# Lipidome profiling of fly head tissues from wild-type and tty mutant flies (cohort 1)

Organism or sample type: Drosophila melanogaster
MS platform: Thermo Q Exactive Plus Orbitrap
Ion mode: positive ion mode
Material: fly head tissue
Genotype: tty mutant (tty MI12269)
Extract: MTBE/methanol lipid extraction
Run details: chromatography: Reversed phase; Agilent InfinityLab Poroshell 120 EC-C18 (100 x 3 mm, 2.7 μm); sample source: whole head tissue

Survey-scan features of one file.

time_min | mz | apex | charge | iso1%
14.84 | 623.561 | 7.6e4 | - | -
14.84 | 750.764 | 7.3e4 | - | -
14.84 | 447.915 | 7.2e4 | - | -
14.84 | 838.714 | 6.5e4 | - | -
14.85 | 447.347 | 3.2e5 | - | -
14.85 | 762.638 | 2.4e5 | 1 | 59
14.85 | 852.729 | 1.4e5 | - | -
14.85 | 549.561 | 1.3e5 | - | -
14.85 | 705.585 | 1.2e5 | - | -
14.85 | 946.807 | 1.1e5 | 1 | 56
14.85 | 449.472 | 9.4e4 | - | -
14.85 | 789.657 | 7.8e4 | - | -
14.85 | 449.912 | 6.7e4 | - | -
14.85 | 790.656 | 6.4e4 | - | -
14.85 | 430.888 | 2.7e5 | - | -
14.85 | 381.300 | 1.3e5 | - | -
14.85 | 477.503 | 1.2e5 | - | -
14.85 | 721.582 | 6.0e4 | - | -
14.86 | 724.609 | 4.8e5 | - | -
14.86 | 725.649 | 3.1e5 | - | -
14.86 | 679.431 | 9.5e4 | - | -
14.86 | 740.667 | 7.1e4 | - | -
14.87 | 826.714 | 1.5e5 | - | -
14.87 | 788.653 | 1.4e5 | - | -
14.87 | 850.714 | 9.7e4 | - | -
14.87 | 1128.316 | 9.5e4 | - | -
14.88 | 624.593 | 2.6e5 | 1 | 51
14.88 | 704.583 | 2.2e5 | - | -
14.88 | 751.628 | 2.1e5 | - | -
14.88 | 702.568 | 1.7e5 | - | -
14.88 | 629.591 | 1.2e5 | - | -
14.88 | 594.618 | 9.9e4 | - | -
14.88 | 438.467 | 9.4e4 | - | -
14.88 | 720.578 | 9.4e4 | - | -
14.88 | 598.577 | 9.0e4 | - | -
14.88 | 853.545 | 8.7e4 | - | -
14.88 | 435.456 | 8.3e4 | - | -
14.88 | 596.635 | 7.2e4 | - | -
14.89 | 801.701 | 1.3e5 | - | -
14.89 | 685.538 | 1.0e5 | 1 | 61
14.89 | 1130.315 | 8.5e4 | - | -
14.89 | 881.764 | 6.2e4 | - | -
14.89 | 602.523 | 5.9e4 | - | -
14.90 | 738.661 | 6.2e5 | - | -
14.90 | 666.603 | 4.7e5 | 1 | 50
14.90 | 355.284 | 9.3e4 | - | -
14.91 | 548.540 | 4.6e5 | - | -
14.91 | 566.587 | 7.9e4 | - | -
14.91 | 712.682 | 7.1e4 | - | -
14.91 | 720.686 | 5.8e4 | - | -
14.91 | 780.671 | 5.7e5 | 1 | 51
14.91 | 750.624 | 3.5e5 | - | -
14.91 | 655.607 | 2.4e5 | - | -
14.91 | 800.699 | 2.0e5 | - | -
14.91 | 1129.317 | 8.5e4 | - | -
14.91 | 421.440 | 7.2e4 | - | -
14.91 | 716.583 | 7.0e4 | - | -
14.91 | 544.494 | 6.6e4 | - | -
14.91 | 436.342 | 6.5e4 | - | -
14.91 | 753.560 | 5.8e4 | - | -
14.92 | 852.542 | 3.6e5 | - | -
14.92 | 696.615 | 2.5e5 | - | -
14.92 | 728.582 | 2.3e5 | 1 | 53
14.92 | 755.461 | 2.3e5 | 1 | 62
14.92 | 637.384 | 7.4e4 | - | -
14.93 | 739.664 | 3.1e5 | - | -
14.93 | 580.603 | 1.3e5 | - | -
14.93 | 932.792 | 1.1e5 | - | -
14.93 | 762.660 | 1.0e5 | - | -
14.93 | 902.745 | 7.4e4 | - | -
14.93 | 563.577 | 7.2e4 | - | -
14.93 | 376.342 | 6.7e4 | - | -
14.94 | 684.615 | 5.7e5 | 1 | 57
14.94 | 738.625 | 4.7e5 | 1 | 54
14.94 | 549.544 | 1.8e5 | - | -
14.94 | 712.646 | 1.7e5 | - | -
14.94 | 673.538 | 1.3e5 | 1 | 46
14.94 | 879.748 | 8.3e4 | - | -
14.94 | 853.732 | 7.4e4 | - | -
14.94 | 928.761 | 6.6e4 | - | -
14.94 | 692.618 | 5.8e4 | - | -
14.95 | 820.703 | 2.9e5 | 1 | 54
14.95 | 432.885 | 2.2e5 | - | -
14.95 | 777.644 | 8.0e4 | - | -
14.95 | 1164.703 | 6.6e4 | 1 | 107
14.95 | 577.592 | 5.9e4 | - | -
14.96 | 708.602 | 3.4e5 | 1 | 21
14.96 | 370.201 | 2.3e5 | - | -
14.96 | 393.315 | 2.2e5 | - | -
14.96 | 906.776 | 2.2e5 | 1 | 71
14.96 | 428.891 | 1.5e5 | - | -
14.96 | 510.561 | 1.3e5 | - | -
14.96 | 827.716 | 9.5e4 | - | -
14.96 | 854.745 | 7.8e4 | - | -
14.96 | 322.186 | 7.2e4 | - | -
14.96 | 711.553 | 7.0e4 | - | -
14.96 | 465.503 | 6.6e4 | - | -
14.97 | 343.154 | 4.9e5 | - | -
14.97 | 768.672 | 4.4e5 | - | -
14.97 | 806.687 | 4.1e5 | 1 | 54
14.97 | 756.672 | 1.3e5 | 1 | 44
14.97 | 933.795 | 6.9e4 | - | -
14.97 | 784.630 | 6.7e4 | - | -
14.97 | 688.490 | 6.4e4 | - | -
14.98 | 718.598 | 5.2e5 | 1 | 53
14.98 | 794.687 | 3.7e5 | - | -
14.98 | 524.577 | 3.2e5 | 1 | 38
14.98 | 661.539 | 2.6e5 | 1 | 45
14.98 | 426.345 | 1.8e5 | - | -
14.98 | 724.588 | 1.2e5 | 1 | 55
14.98 | 713.649 | 9.2e4 | - | -
14.98 | 409.440 | 7.2e4 | - | -
14.98 | 727.664 | 3.7e5 | - | -
14.98 | 607.566 | 2.8e5 | 1 | 45
14.98 | 360.181 | 2.8e5 | - | -
14.98 | 838.750 | 2.4e5 | - | -
14.98 | 948.823 | 2.3e5 | - | -
14.98 | 812.698 | 2.2e5 | 1 | 60
14.98 | 365.320 | 2.0e5 | 1 | 32
14.98 | 832.702 | 1.8e5 | - | -
14.98 | 742.683 | 1.2e5 | - | -
14.98 | 777.679 | 1.1e5 | - | -
14.98 | 734.594 | 9.1e4 | - | -
14.98 | 846.718 | 8.1e4 | - | -
14.98 | 521.440 | 6.7e4 | - | -
14.98 | 811.685 | 5.9e4 | - | -
14.99 | 696.603 | 6.0e5 | 1 | 18
14.99 | 783.691 | 2.1e5 | - | -
14.99 | 711.612 | 6.7e4 | - | -
14.99 | 810.646 | 6.6e4 | - | -
15.00 | 425.341 | 4.9e5 | - | -
15.00 | 746.593 | 3.3e5 | - | -
15.00 | 838.535 | 1.6e5 | 1 | 76
15.00 | 765.578 | 9.8e4 | - | -
15.00 | 394.319 | 7.0e4 | - | -
15.00 | 712.609 | 6.8e4 | - | -
15.01 | 741.680 | 3.8e5 | - | -
15.01 | 769.675 | 2.1e5 | - | -
15.01 | 728.667 | 1.0e5 | - | -
15.02 | 642.604 | 5.5e5 | 1 | 46
15.02 | 782.688 | 3.6e5 | - | -
15.02 | 795.691 | 1.9e5 | - | -
15.02 | 949.826 | 1.8e5 | 1 | 31
15.02 | 699.553 | 1.4e5 | - | -
15.02 | 833.706 | 1.2e5 | - | -
15.02 | 712.632 | 9.6e4 | - | -
15.02 | 852.765 | 7.8e4 | - | -
15.02 | 765.643 | 6.9e4 | - | -
15.02 | 598.462 | 6.4e4 | - | -
15.02 | 790.655 | 6.0e4 | - | -
15.03 | 668.619 | 3.1e5 | 1 | 51
15.03 | 797.786 | 2.2e5 | 1 | 60
15.03 | 698.630 | 1.9e5 | 1 | 62
15.03 | 747.596 | 1.5e5 | - | -
15.03 | 722.595 | 1.3e5 | - | -
15.03 | 878.745 | 1.2e5 | - | -
15.03 | 754.682 | 1.1e5 | - | -
15.03 | 359.316 | 1.1e5 | - | -
15.03 | 787.649 | 9.6e4 | - | -
15.03 | 732.578 | 8.7e4 | - | -
15.03 | 583.566 | 7.5e4 | - | -
15.03 | 696.686 | 7.3e4 | - | -
15.03 | 556.530 | 6.7e4 | - | -
15.03 | 652.661 | 6.3e4 | - | -
15.04 | 839.753 | 1.4e5 | - | -
15.04 | 835.238 | 7.3e4 | - | -
15.04 | 534.886 | 6.6e4 | - | -
15.04 | 505.535 | 9.5e4 | - | -
15.05 | 753.644 | 4.3e5 | - | -
15.05 | 722.619 | 2.4e5 | - | -
15.05 | 641.701 | 1.1e5 | - | -
15.05 | 437.363 | 9.0e4 | - | -
15.05 | 677.676 | 6.2e4 | - | -
15.06 | 905.764 | 1.2e5 | - | -
15.06 | 609.582 | 9.7e4 | - | -
15.07 | 687.554 | 5.6e5 | 1 | 50
15.07 | 930.776 | 1.1e5 | - | -
15.07 | 675.554 | 1.1e5 | - | -
15.07 | 626.681 | 1.0e5 | 1 | 53
15.07 | 924.786 | 7.1e4 | - | -
15.08 | 764.676 | 4.5e5 | - | -
15.08 | 749.648 | 7.9e4 | - | -
15.08 | 550.492 | 7.1e4 | - | -
15.08 | 723.596 | 6.3e4 | - | -
15.08 | 331.002 | 5.8e4 | - | -
15.09 | 768.698 | 2.3e5 | - | -
15.09 | 676.672 | 1.4e5 | - | -
15.09 | 819.626 | 8.2e4 | - | -
15.09 | 754.645 | 7.7e4 | - | -
15.09 | 535.884 | 6.7e4 | - | -
15.09 | 626.609 | 6.1e4 | - | -
15.10 | 834.718 | 5.1e5 | - | -
15.10 | 778.655 | 4.4e5 | 1 | 47
15.10 | 714.572 | 2.8e5 | - | -
15.10 | 812.660 | 2.6e5 | 1 | 64
15.10 | 730.597 | 2.5e5 | 1 | 62
15.10 | 748.609 | 2.2e5 | 1 | 62
15.10 | 904.761 | 1.8e5 | - | -
15.10 | 440.483 | 1.1e5 | - | -
15.10 | 673.608 | 9.8e4 | - | -
15.10 | 740.713 | 7.6e4 | - | -
15.10 | 605.624 | 7.0e4 | - | -
15.10 | 519.550 | 6.8e4 | - | -
15.10 | 640.697 | 2.3e5 | - | -
15.10 | 458.420 | 2.2e5 | - | -
15.10 | 909.795 | 2.0e5 | - | -
15.10 | 770.688 | 1.9e5 | - | -
15.10 | 758.629 | 1.7e5 | - | -
15.10 | 881.763 | 1.6e5 | - | -
15.10 | 423.456 | 1.1e5 | - | -
15.10 | 744.613 | 8.7e4 | - | -
15.10 | 725.569 | 8.6e4 | - | -
15.10 | 772.608 | 8.2e4 | - | -
15.10 | 564.989 | 7.3e4 | - | -
15.10 | 931.780 | 7.0e4 | - | -
15.10 | 501.375 | 6.4e4 | - | -
15.11 | 809.706 | 4.0e5 | - | -
15.11 | 694.634 | 1.2e5 | - | -
15.12 | 713.569 | 5.5e5 | - | -
15.12 | 835.722 | 2.7e5 | - | -
15.12 | 702.572 | 1.6e5 | - | -
15.12 | 775.628 | 1.2e5 | - | -
15.12 | 534.452 | 1.0e5 | - | -
15.12 | 748.717 | 9.1e4 | - | -
15.12 | 876.801 | 8.8e4 | - | -
15.12 | 622.649 | 8.5e4 | - | -
15.12 | 715.575 | 8.1e4 | - | -
15.12 | 427.378 | 7.2e4 | - | -
15.13 | 794.714 | 2.1e5 | - | -
15.13 | 729.543 | 7.1e4 | - | -
15.13 | 916.738 | 6.6e4 | - | -
15.14 | 804.672 | 2.2e5 | - | -
15.14 | 759.633 | 1.3e5 | - | -
15.14 | 491.519 | 9.0e4 | - | -
15.14 | 859.524 | 8.6e4 | - | -
15.15 | 880.760 | 2.8e5 | - | -
15.15 | 860.734 | 2.1e5 | - | -
15.15 | 425.362 | 1.4e5 | - | -
15.15 | 771.691 | 1.1e5 | - | -
15.15 | 802.656 | 8.8e4 | - | -
15.15 | 536.958 | 8.0e4 | - | -
15.15 | 572.525 | 7.1e4 | - | -
15.16 | 576.572 | 9.7e4 | - | -
15.16 | 449.472 | 9.1e4 | - | -
15.16 | 577.592 | 8.0e4 | - | -
15.16 | 882.771 | 6.8e4 | - | -
15.16 | 536.577 | 6.3e4 | - | -
15.17 | 822.718 | 3.7e5 | 1 | 53
15.17 | 796.703 | 2.8e5 | 1 | 65
15.17 | 956.604 | 2.7e5 | 1 | 33
15.17 | 701.569 | 2.7e5 | - | -
15.17 | 838.677 | 2.1e5 | 1 | 68
15.17 | 379.336 | 9.2e4 | - | -
15.17 | 860.527 | 7.1e4 | - | -
15.17 | 526.556 | 5.9e4 | - | -
15.17 | 450.277 | 5.8e4 | - | -
15.17 | 805.711 | 3.0e5 | - | -
15.17 | 727.566 | 2.8e5 | - | -
15.17 | 688.625 | 2.5e5 | - | -
15.17 | 774.733 | 2.4e5 | 1 | 61
15.17 | 774.624 | 2.4e5 | - | -
15.17 | 466.498 | 1.7e5 | - | -
15.17 | 805.674 | 1.4e5 | - | -
15.17 | 784.703 | 1.1e5 | - | -
15.17 | 352.306 | 6.3e4 | - | -
15.18 | 739.585 | 2.0e5 | 1 | 52
15.18 | 699.595 | 1.0e5 | - | -
15.18 | 799.643 | 5.9e4 | - | -
15.19 | 705.544 | 9.1e4 | - | -
15.20 | 725.637 | 3.1e5 | - | -
15.20 | 647.459 | 1.1e5 | - | -
15.21 | 867.784 | 1.3e5 | - | -
15.21 | 801.643 | 5.9e4 | - | -
15.22 | 684.045 | 6.0e4 | - | -
15.23 | 830.686 | 1.1e5 | - | -
15.23 | 836.734 | 6.6e5 | 1 | 66
15.23 | 804.707 | 5.3e5 | - | -
15.23 | 908.792 | 3.4e5 | - | -
15.23 | 762.651 | 3.2e5 | - | -
15.23 | 810.719 | 3.2e5 | 1 | 46
15.23 | 848.733 | 2.1e5 | - | -
15.23 | 727.584 | 1.8e5 | - | -
15.23 | 866.781 | 1.7e5 | - | -
15.23 | 976.854 | 1.3e5 | 1 | 89
15.23 | 714.624 | 1.3e5 | - | -
15.23 | 875.854 | 1.1e5 | - | -
15.23 | 826.677 | 9.8e4 | - | -
15.23 | 492.514 | 9.2e4 | - | -
15.23 | 636.666 | 8.6e4 | - | -
15.23 | 400.254 | 8.1e4 | - | -
15.23 | 746.584 | 8.0e4 | - | -
15.23 | 921.830 | 7.7e4 | - | -
15.23 | 761.220 | 6.5e4 | - | -
15.24 | 893.800 | 2.1e5 | - | -
15.24 | 772.645 | 1.6e5 | 1 | 71
15.24 | 740.639 | 1.5e5 | - | -
15.24 | 611.597 | 1.5e5 | - | -
15.24 | 935.810 | 1.1e5 | - | -
15.24 | 382.316 | 7.1e4 | - | -
15.24 | 477.503 | 6.0e4 | - | -
15.24 | 798.640 | 5.9e4 | - | -
15.24 | 588.608 | 5.9e4 | - | -
15.24 | 435.315 | 5.8e4 | - | -
15.25 | 800.640 | 1.1e5 | - | -
15.25 | 757.556 | 7.8e4 | - | -
15.25 | 756.723 | 7.0e4 | - | -
15.25 | 942.598 | 6.9e4 | - | -
15.25 | 785.706 | 6.5e4 | - | -
15.25 | 907.815 | 6.1e4 | - | -
15.26 | 731.559 | 1.1e5 | - | -
15.26 | 306.264 | 1.0e5 | - | -
15.26 | 878.816 | 9.1e4 | - | -
15.26 | 916.796 | 6.6e4 | - | -
15.27 | 849.737 | 1.0e5 | - | -
15.27 | 710.029 | 7.8e4 | - | -
15.27 | 831.727 | 7.5e4 | - | -
15.27 | 529.440 | 6.3e4 | - | -
15.27 | 449.912 | 5.9e4 | - | -
15.28 | 750.650 | 3.9e5 | - | -
15.28 | 566.624 | 2.4e5 | 1 | 42
15.28 | 621.974 | 1.2e5 | - | -
15.28 | 693.603 | 1.1e5 | - | -
15.28 | 864.692 | 1.0e5 | 1 | 53
15.28 | 933.795 | 8.7e4 | - | -
15.28 | 741.643 | 7.2e4 | - | -
15.29 | 912.765 | 7.9e4 | - | -
15.29 | 800.749 | 7.4e4 | - | -
15.29 | 326.254 | 6.1e4 | - | -
15.30 | 799.721 | 1.5e5 | - | -
15.30 | 563.916 | 1.3e5 | - | -
15.30 | 830.723 | 1.3e5 | - | -
15.30 | 886.749 | 1.1e5 | - | -
15.30 | 728.667 | 1.1e5 | - | -
15.30 | 788.670 | 1.0e5 | - | -
15.30 | 480.413 | 9.0e4 | - | -
15.30 | 384.296 | 7.4e4 | - | -
15.30 | 711.237 | 6.5e4 | - | -
15.30 | 507.424 | 6.3e4 | - | -
15.30 | 776.640 | 3.4e5 | - | -
15.30 | 934.807 | 9.8e4 | 1 | 88
15.31 | 852.692 | 7.9e4 | - | -
15.31 | 402.228 | 6.2e4 | - | -
15.32 | 840.692 | 5.6e5 | 1 | 61
15.32 | 682.744 | 1.7e5 | 1 | 57
15.32 | 464.349 | 1.2e5 | - | -
15.32 | 584.561 | 8.3e4 | - | -
15.32 | 877.870 | 6.0e4 | - | -
15.33 | 781.675 | 3.4e5 | - | -
15.33 | 798.719 | 3.4e5 | - | -
15.33 | 491.409 | 3.3e5 | 1 | 28
15.33 | 892.797 | 2.9e5 | - | -
15.33 | 776.748 | 1.9e5 | 1 | 74
15.33 | 375.305 | 1.3e5 | - | -
15.33 | 861.737 | 1.3e5 | - | -
15.33 | 451.487 | 1.0e5 | - | -
15.33 | 486.355 | 1.0e5 | - | -
15.33 | 495.432 | 9.6e4 | - | -
15.33 | 493.396 | 9.6e4 | - | -
15.33 | 783.572 | 9.1e4 | - | -
15.33 | 753.600 | 8.4e4 | - | -
15.33 | 479.393 | 8.1e4 | - | -
15.33 | 459.424 | 7.1e4 | - | -
15.33 | 531.889 | 6.7e4 | - | -
15.34 | 866.708 | 5.8e5 | 1 | 54
15.34 | 806.688 | 4.6e5 | 1 | 57
15.34 | 480.514 | 1.2e5 | - | -
15.34 | 920.828 | 1.0e5 | - | -
15.34 | 826.713 | 7.3e4 | - | -
15.34 | 731.542 | 7.1e4 | - | -
15.35 | 862.750 | 5.5e5 | 1 | 50
15.35 | 776.666 | 3.1e5 | 1 | 49
15.35 | 453.394 | 2.8e5 | - | -
15.35 | 703.585 | 2.5e5 | 1 | 52
15.35 | 826.820 | 1.8e5 | - | -
15.35 | 743.606 | 1.6e5 | - | -
15.35 | 936.822 | 1.5e5 | - | -
15.35 | 318.191 | 1.0e5 | - | -
15.35 | 589.948 | 9.8e4 | - | -
15.35 | 575.504 | 9.4e4 | - | -
15.35 | 904.888 | 8.7e4 | - | -
15.35 | 736.013 | 6.4e4 | - | -
15.35 | 757.593 | 6.1e4 | - | -
15.36 | 824.734 | 4.6e5 | 1 | 64
15.36 | 1058.660 | 4.1e5 | 1 | 80
15.36 | 479.410 | 2.6e5 | - | -
15.36 | 802.655 | 2.1e5 | - | -
15.36 | 823.748 | 1.8e5 | - | -
15.36 | 715.511 | 7.7e4 | - | -
15.36 | 633.654 | 7.5e4 | - | -
15.36 | 729.600 | 3.2e5 | 1 | 67
15.36 | 832.703 | 2.4e5 | 1 | 57
15.36 | 812.677 | 1.3e5 | - | -
15.36 | 918.812 | 1.2e5 | - | -
15.36 | 368.264 | 1.1e5 | - | -
15.36 | 828.691 | 1.1e5 | - | -
15.37 | 850.750 | 5.6e5 | 1 | 56
15.37 | 802.764 | 3.3e5 | 1 | 59
15.37 | 825.817 | 2.9e5 | - | -
15.37 | 888.765 | 2.6e5 | 1 | 52
15.37 | 777.643 | 2.0e5 | - | -
